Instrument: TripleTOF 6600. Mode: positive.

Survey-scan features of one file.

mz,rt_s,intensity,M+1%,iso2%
298.149,360,2.2e3,-,-
719.398,360,2.1e3,-,-
360.641,360,2.0e3,65,-
665.114,360,2.0e3,-,-
376.612,360,1.9e3,-,-
368.626,360,1.8e3,56,-
341.126,360,1.7e3,-,-
279.163,360,1.6e3,-,-
664.863,360,1.6e3,112,-
314.125,360,1.4e3,-,-
447.730,360,1.4e3,-,-
965.993,360,1.4e3,92,-
288.153,360,1.3e3,-,-
356.642,360,1.3e3,-,-
376.110,360,1.3e3,-,-
284.158,360,1.3e3,-,-
361.634,360,1.2e3,-,-
447.979,360,1.2e3,-,-
570.315,360,1.1e3,-,-
659.850,360,7.2e3,-,-
577.959,360,6.8e3,119,-
448.228,360,6.4e3,52,-
401.236,360,5.3e3,26,-
704.314,360,4.8e3,-,-
365.232,360,4.7e3,41,-
439.901,360,4.1e3,-,-
441.568,360,3.6e3,56,-
598.799,360,3.5e3,53,-
442.229,360,3.4e3,-,-
434.473,360,3.1e3,67,-
337.912,360,3.0e3,30,-
684.318,360,3.0e3,-,-
201.121,360,3.0e3,-,-
293.164,360,2.9e3,-,-
351.169,360,2.7e3,-,-
329.674,360,2.7e3,-,-
329.424,360,2.6e3,27,-
450.896,360,2.6e3,70,-
555.785,360,2.3e3,59,-
338.163,360,2.3e3,-,-
